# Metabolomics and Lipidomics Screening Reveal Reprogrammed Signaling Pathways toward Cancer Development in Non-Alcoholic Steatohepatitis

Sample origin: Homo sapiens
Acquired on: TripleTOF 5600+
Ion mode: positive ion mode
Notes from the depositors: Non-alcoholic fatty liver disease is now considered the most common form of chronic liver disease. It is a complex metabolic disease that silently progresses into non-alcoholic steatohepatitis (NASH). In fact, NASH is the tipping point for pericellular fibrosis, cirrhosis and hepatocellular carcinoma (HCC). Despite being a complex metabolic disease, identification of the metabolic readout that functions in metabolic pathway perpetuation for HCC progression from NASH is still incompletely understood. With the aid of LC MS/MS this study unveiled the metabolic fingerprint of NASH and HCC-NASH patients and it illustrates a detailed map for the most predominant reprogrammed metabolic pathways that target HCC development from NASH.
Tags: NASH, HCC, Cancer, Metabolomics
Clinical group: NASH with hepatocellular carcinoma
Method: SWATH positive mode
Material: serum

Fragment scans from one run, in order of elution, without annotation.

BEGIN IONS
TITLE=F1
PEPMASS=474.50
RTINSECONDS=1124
59.0601 39
147.0650 35
184.0739 51
341.0198 78
399.2729 56
401.3030 35
403.3165 40
417.3014 33
419.3138 37
427.3225 32
429.0848 46
429.3328 34
435.3218 49
443.3167 56
445.1219 59
445.3285 73
446.1218 32
446.3281 32
447.3401 50
451.2855 53
451.3407 34
452.3074 34
453.3194 43
455.2329 32
457.2977 92
459.3116 41
461.3202 93
463.3307 57
465.2590 67
465.3378 100
466.3488 32
467.2753 50
469.3018 33
471.3423 46
472.3457 32
END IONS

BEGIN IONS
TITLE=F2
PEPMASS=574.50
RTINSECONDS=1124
279.2346 13
351.3306 13
363.3286 13
513.4263 15
517.3789 15
535.3959 15
550.3868 18
553.3350 60
553.4186 13
554.3516 27
556.3986 24
557.3687 19
557.4651 13
558.3860 13
559.3875 24
559.4712 20
560.3208 17
560.4247 18
561.3232 35
562.3878 14
563.3413 45
564.3480 18
565.3456 26
566.4268 13
567.1417 15
567.3619 14
568.3807 19
569.3263 100
570.3366 40
571.3363 49
572.3425 19
END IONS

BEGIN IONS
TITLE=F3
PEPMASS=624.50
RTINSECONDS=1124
184.0733 6
221.0851 10
341.3036 9
355.0684 41
356.0691 18
357.0657 8
429.3344 10
556.4443 8
600.4417 7
601.4416 8
603.3116 11
603.4026 15
605.3442 16
607.2795 9
607.3592 18
609.3295 24
610.1715 48
610.4343 19
611.1787 32
611.4324 9
612.1812 18
612.4080 8
613.1876 10
613.3583 8
613.4218 9
614.1815 6
615.4283 22
616.1694 12
617.1745 8
617.3711 16
618.3849 8
619.3792 42
620.4266 100
621.4293 59
622.3863 7
622.4426 12
END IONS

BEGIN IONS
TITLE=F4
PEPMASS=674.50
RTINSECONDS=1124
184.0719 100
341.0204 32
355.0658 28
429.0819 28
599.2563 42
638.3771 27
651.3946 37
653.4280 35
654.3939 23
655.3012 90
655.4215 32
656.3109 38
656.4353 26
657.2859 24
657.3598 55
658.3740 68
659.3657 37
660.3925 74
661.2047 25
661.3889 45
662.3732 43
663.4175 41
664.4530 87
665.4434 57
666.3798 24
666.4345 28
667.3090 28
670.4330 24
671.2742 37
671.3582 33
671.4607 35
672.4655 27
END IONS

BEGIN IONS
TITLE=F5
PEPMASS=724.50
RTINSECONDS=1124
184.0732 100
381.1130 17
437.2036 12
644.4864 9
695.4569 14
701.5518 11
702.5712 11
703.3141 9
703.4028 13
703.5745 88
704.3756 11
704.5713 41
705.5853 10
706.5065 13
707.4339 19
708.4783 26
709.4366 17
709.4931 17
710.4102 21
711.3616 14
711.4880 12
712.4931 10
713.4489 21
715.5674 9
716.4312 10
717.5574 25
718.5603 27
719.4148 19
719.5599 10
720.5284 17
721.4512 18
722.4422 12
END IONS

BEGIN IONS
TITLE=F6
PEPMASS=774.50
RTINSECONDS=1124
184.0739 60
185.0766 9
421.2293 10
437.2060 22
438.2116 4
737.4506 6
738.4490 5
752.5008 7
753.4780 7
754.5157 4
756.5278 8
757.5629 5
758.2192 5
758.5692 100
759.2236 5
759.5716 48
760.5696 18
761.5822 5
764.4751 5
767.5685 4
770.5228 9
771.5306 7
END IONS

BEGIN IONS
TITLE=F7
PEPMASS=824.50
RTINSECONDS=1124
184.0728 18
299.1605 5
399.2469 38
400.2526 11
421.2354 35
422.2365 9
425.1601 12
437.2053 100
438.2054 23
439.2089 9
566.5248 5
577.5193 5
732.5211 5
801.4559 5
804.5415 5
805.5101 8
806.5676 50
807.4528 11
807.5732 22
808.4453 9
808.5788 32
809.5837 10
810.4717 6
810.5746 8
811.5197 7
812.5872 6
813.3593 5
815.4346 6
816.5670 8
817.4587 7
818.4365 6
818.5059 5
819.4609 7
820.5154 37
821.5296 18
822.5130 15
END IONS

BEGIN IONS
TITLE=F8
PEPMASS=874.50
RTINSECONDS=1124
399.2524 14
437.2130 26
600.4908 14
602.4825 21
613.4930 15
658.4316 20
674.3834 14
676.3914 17
731.2947 13
839.5718 18
851.4674 100
852.4614 35
852.5161 28
853.4595 27
853.5762 14
854.4803 27
855.1702 14
856.5145 45
857.6232 14
859.2618 28
859.5712 23
860.4958 22
860.5862 22
861.4832 15
861.5366 16
862.5045 37
862.6021 53
863.3981 16
863.5089 20
863.6056 16
863.6606 22
864.7680 18
866.3967 14
867.5850 16
869.5221 14
872.5082 22
END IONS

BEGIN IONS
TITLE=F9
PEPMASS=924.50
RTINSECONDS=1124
437.2068 69
541.2959 49
602.5103 76
627.5624 68
660.4011 45
676.3900 66
694.3977 46
698.3616 56
719.4205 36
754.3604 48
828.2753 56
838.2874 39
901.5439 67
902.0814 52
903.5421 41
905.0784 52
905.5427 53
906.4763 53
908.2329 50
908.3708 47
909.3660 52
910.5489 70
911.4808 53
913.5255 56
915.5042 76
916.4888 56
916.6244 76
918.6066 94
919.4442 47
919.6029 100
920.4614 47
920.6179 44
921.5125 98
922.4609 70
922.6243 50
END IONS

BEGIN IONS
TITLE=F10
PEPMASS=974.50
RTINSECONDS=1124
437.2037 39
472.5726 31
694.3655 68
696.3659 38
920.1638 44
951.4315 34
951.6182 30
952.5323 37
952.5706 35
953.5568 59
954.4281 45
954.8584 37
956.1680 37
956.2553 49
956.5717 35
957.5156 30
959.5859 49
960.1785 45
962.1424 37
962.4743 30
962.6375 100
963.3650 50
963.5618 84
964.3953 30
965.5831 45
967.6104 30
968.7068 35
969.4277 30
971.4603 25
972.5433 25
972.6138 30
END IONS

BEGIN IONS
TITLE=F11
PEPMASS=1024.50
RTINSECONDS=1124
546.3453 32
605.3561 43
704.4062 63
974.1471 46
1001.0499 31
1001.5146 62
1001.6334 56
1002.6367 31
1002.6630 44
1003.3555 81
1003.4921 50
1003.6206 50
1007.4496 31
1007.5905 38
1007.7111 63
1008.4315 50
1009.3600 56
1010.5398 100
1010.6704 50
1010.8905 34
1011.4788 31
1012.4750 41
1012.5982 44
1012.6683 41
1012.7404 38
1014.5881 31
1014.6815 50
1015.5199 37
1016.5799 62
1017.5873 38
1017.7405 31
1019.5852 35
1019.8320 31
1021.4111 47
1021.5543 38
1022.3185 38
END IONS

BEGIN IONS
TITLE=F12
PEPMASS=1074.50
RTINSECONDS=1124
1050.6898 57
1052.6901 64
1054.5061 50
1054.7134 32
1055.1626 32
1055.3309 36
1056.5056 54
1056.6709 36
1056.9647 64
1058.4896 54
1058.8020 50
1059.6110 72
1060.6755 36
1061.5870 50
1062.6010 43
1064.7935 64
1065.0737 43
1066.6418 100
1067.9847 64
1069.5637 36
1069.7762 50
1070.5873 57
1071.6085 36
1072.5679 43
1074.5072 98
END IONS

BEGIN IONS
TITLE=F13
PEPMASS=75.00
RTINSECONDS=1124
53.0008 15
53.0382 5
59.0490 100
60.0460 9
60.0810 4
61.0327 10
69.0422 19
72.0792 7
73.0620 5
END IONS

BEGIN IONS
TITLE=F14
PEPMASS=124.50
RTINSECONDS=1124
51.0215 5
55.0542 5
57.0677 11
58.0643 62
59.0485 29
59.0727 17
60.0472 5
61.0287 4
61.0632 5
65.0376 15
67.0443 4
69.0326 4
70.0639 5
72.0789 13
73.0639 12
77.0377 10
78.0384 5
79.0526 4
81.0677 5
91.0529 9
92.0480 9
93.0585 13
100.0723 7
107.0697 5
108.0758 13
109.0115 14
109.0747 13
115.0527 4
118.0607 4
118.0859 100
119.0889 13
120.0826 5
121.0286 6
121.0925 6
122.0595 5
122.0936 5
END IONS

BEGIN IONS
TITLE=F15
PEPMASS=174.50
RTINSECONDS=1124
55.0545 8
73.0662 11
77.0389 22
81.0703 15
91.0522 12
93.0677 24
102.0898 12
105.0345 33
105.0711 11
107.0476 10
115.0535 14
121.0685 16
122.0646 9
128.0640 8
130.0653 10
133.0652 19
135.0434 29
135.1064 24
143.0718 13
149.0230 52
152.1422 10
153.1263 8
155.0864 11
156.0429 8
158.0953 19
158.1538 100
159.0659 11
159.1567 10
161.0989 17
162.1115 15
163.0395 13
163.0715 12
163.1243 15
169.0799 9
170.0943 21
172.0987 8
END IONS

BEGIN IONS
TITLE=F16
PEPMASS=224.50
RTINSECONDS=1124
57.0707 14
69.0702 15
77.0379 18
91.0540 20
93.0699 17
95.0837 16
105.0718 17
109.1018 16
111.1191 17
115.0564 12
119.0831 14
121.0282 15
121.1009 14
123.0805 14
129.0699 20
133.0995 14
145.0974 25
149.0231 100
159.0658 31
161.0952 47
163.0779 16
165.0600 33
169.0800 13
173.0782 16
177.0558 15
180.1209 13
203.1053 17
205.1578 85
208.1283 16
211.1352 12
216.1183 15
217.1068 27
219.1760 20
220.1823 47
221.1168 17
222.1148 20
END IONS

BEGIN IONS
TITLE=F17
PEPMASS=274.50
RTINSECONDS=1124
57.0712 5
81.0700 5
149.0238 100
150.0271 9
161.0958 7
201.0469 4
205.0873 8
235.1666 5
256.3016 10
262.1469 5
270.3163 7
END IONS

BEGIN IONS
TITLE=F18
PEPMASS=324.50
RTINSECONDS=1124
91.0532 7
95.0836 6
105.0321 22
112.8951 6
131.0846 6
135.1160 6
147.0789 15
163.0739 100
164.0760 18
165.0874 6
199.1655 5
214.0397 10
215.0453 10
217.0470 5
250.0209 6
263.2377 6
267.2298 6
275.2004 6
277.2193 10
279.2290 9
291.2356 6
295.2280 8
302.2832 5
303.2355 5
304.2978 26
305.2873 10
307.2192 5
309.2418 7
311.2586 5
313.2320 6
314.3428 5
317.1112 7
317.2048 8
319.2461 5
321.1349 5
321.2375 10
END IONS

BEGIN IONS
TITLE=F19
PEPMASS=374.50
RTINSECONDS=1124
57.0696 9
85.0289 5
101.0951 8
105.0339 15
143.0104 6
149.0225 11
163.0753 100
164.0788 16
199.0733 54
257.0705 10
299.1625 68
300.1651 13
301.2507 8
305.2502 4
319.2635 7
329.2503 15
330.2547 4
343.1537 10
347.2585 15
355.2854 7
365.1373 14
365.2829 4
END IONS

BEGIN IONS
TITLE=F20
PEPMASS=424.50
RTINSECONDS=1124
59.0606 8
85.0287 16
199.0745 28
200.0779 10
299.1588 30
300.1689 23
341.2759 11
343.2453 6
373.2821 7
375.2936 8
381.3006 8
383.2836 11
385.3047 10
391.2917 14
395.3235 8
399.2518 66
400.2552 33
400.3427 100
401.2625 32
401.3471 52
402.3516 10
403.2285 25
403.3258 9
404.2299 12
405.3167 8
408.3007 9
409.1931 7
409.2915 17
410.2939 13
411.2472 18
413.2840 10
417.2701 8
419.2289 10
419.3215 8
421.2380 59
422.2407 14
END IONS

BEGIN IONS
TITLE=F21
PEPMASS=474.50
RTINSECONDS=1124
59.0603 48
104.1080 30
133.0910 30
147.0684 40
184.0731 55
227.1933 32
277.2184 35
341.0193 100
342.0201 35
399.2696 32
403.3174 39
411.3205 34
417.3012 39
419.3243 49
427.3196 43
429.0909 52
429.3354 35
435.3166 33
437.3317 39
443.3197 54
445.1246 63
445.3340 54
446.3365 37
447.1207 31
447.3473 42
451.2840 44
451.3535 32
453.3028 32
459.3055 46
461.3292 67
462.3284 30
463.3394 97
465.2618 47
465.3445 47
467.2697 38
467.3312 29
END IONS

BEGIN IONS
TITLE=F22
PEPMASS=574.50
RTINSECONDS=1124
535.3940 11
551.3883 11
553.3335 39
553.4066 10
554.3458 18
555.3329 21
556.4215 12
557.3660 22
557.4542 14
559.3703 37
559.4636 25
560.3254 30
560.4646 14
561.3094 28
561.4800 12
562.3204 16
563.2058 18
563.3345 40
563.4169 12
564.3467 24
564.4395 11
565.3398 37
567.3672 17
569.3187 100
570.3203 52
571.3333 43
572.3492 18
END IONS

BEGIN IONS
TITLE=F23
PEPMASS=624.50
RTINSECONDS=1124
221.0847 16
281.0451 15
341.3076 10
355.0699 43
356.0636 21
429.3374 14
556.4351 9
559.3601 9
583.3382 10
600.4487 9
601.3381 9
603.3373 10
603.4186 12
604.3958 11
605.3441 14
607.2537 14
607.3465 13
609.3449 29
610.1844 67
610.4402 17
611.1854 44
611.3141 15
612.1840 42
613.1862 17
613.3448 13
613.4221 10
615.4327 13
616.1727 20
617.1853 9
617.4097 16
618.4101 14
619.3792 56
620.4316 100
621.3694 12
621.4374 48
622.4355 30
END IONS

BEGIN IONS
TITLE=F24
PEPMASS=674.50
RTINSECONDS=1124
184.0757 88
341.0241 36
355.0711 39
429.0905 50
430.0894 31
431.0887 35
599.3060 29
600.4755 37
650.4352 46
651.3895 52
652.4037 32
653.3043 50
653.4462 78
654.4727 30
655.3161 100
656.3762 27
658.3820 93
659.4069 45
660.3787 35
661.3625 43
662.4088 35
663.2886 26
663.4275 41
664.4645 68
665.4480 70
666.4226 28
667.5040 41
669.4012 35
670.4280 38
671.3120 27
671.4424 31
672.4373 30
END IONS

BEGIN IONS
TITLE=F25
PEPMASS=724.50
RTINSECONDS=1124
184.0741 100
381.1185 25
437.2071 9
443.3292 9
621.3830 9
700.4638 11
701.5541 21
702.4229 15
702.5678 11
703.4613 9
703.5743 92
704.5875 21
705.5471 10
706.3867 10
708.4869 31
709.4136 13
709.4929 13
710.4366 13
711.3463 8
711.4453 11
712.5423 20
713.4401 15
715.3354 24
716.4709 13
717.5614 26
718.5564 19
719.4119 10
719.5558 14
720.5291 14
721.3742 8
722.3862 16
END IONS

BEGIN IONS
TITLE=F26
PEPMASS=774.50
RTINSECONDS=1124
184.0736 51
185.0764 4
399.2507 6
421.2342 8
437.2055 19
737.4562 6
752.5057 5
753.4272 4
753.5181 5
756.5442 8
757.5748 6
758.2231 8
758.5703 100
759.5709 48
760.2525 4
760.5684 19
761.5687 6
763.4351 5
770.5021 4
END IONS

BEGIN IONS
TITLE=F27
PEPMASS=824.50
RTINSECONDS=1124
184.0725 29
299.1613 7
399.2499 49
400.2564 13
421.2323 33
422.2346 10
425.1660 7
437.2085 100
438.2064 18
439.2106 16
552.5354 6
565.5088 8
761.4489 13
802.3577 10
803.5961 6
804.5526 10
805.5317 11
806.4101 11
806.5657 63
807.4541 15
807.5753 30
808.4557 6
808.5793 31
809.5909 18
810.4962 8
812.5294 10
814.5374 8
815.5018 6
816.5887 9
817.4521 9
817.6462 8
818.4991 12
819.5036 11
820.5269 49
821.5258 31
822.5475 12
END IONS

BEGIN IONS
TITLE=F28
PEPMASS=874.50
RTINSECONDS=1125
227.1981 17
421.2253 24
437.2028 30
546.3332 16
579.5334 29
662.4238 29
676.3986 31
776.5776 23
796.5374 17
850.5640 24
851.4791 100
852.4865 59
852.7625 36
853.4776 66
854.5233 25
855.4647 34
856.5547 22
859.5359 16
860.5927 29
860.7817 16
861.3627 18
861.5292 45
861.6046 16
862.5453 32
862.6058 50
863.5649 17
863.6280 30
865.5057 24
865.5967 19
868.5728 43
869.5679 19
870.4455 21
870.6859 28
871.4041 20
872.4378 16
END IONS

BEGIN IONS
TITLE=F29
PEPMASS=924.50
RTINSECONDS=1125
437.2044 55
438.1969 35
505.3063 39
537.2392 27
627.5608 29
676.4031 34
750.3518 32
756.3572 48
868.2374 34
901.5215 35
901.6005 28
903.4647 39
905.4853 100
905.6393 39
906.3194 39
906.5719 61
908.2534 39
908.5460 28
909.5368 74
910.5930 30
911.5616 52
912.5372 52
913.5358 44
915.5421 35
916.4748 26
917.5059 35
918.5244 39
918.5999 70
919.4213 33
919.5944 51
920.3132 26
921.5003 55
922.0049 28
922.4871 31
END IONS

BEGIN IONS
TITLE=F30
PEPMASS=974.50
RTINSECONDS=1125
472.5690 61
555.2634 49
619.2957 46
694.3624 55
696.3538 65
710.3571 68
748.2875 57
846.2631 60
904.1864 69
952.5197 54
952.9479 64
953.3105 43
953.5681 93
955.0155 50
956.2073 43
956.7271 64
956.9058 57
957.1464 100
958.6325 71
959.3147 50
960.1176 58
962.6331 72
964.3639 79
964.5927 57
965.3911 57
965.4964 43
968.5559 43
969.5289 72
969.7927 43
972.4729 50
END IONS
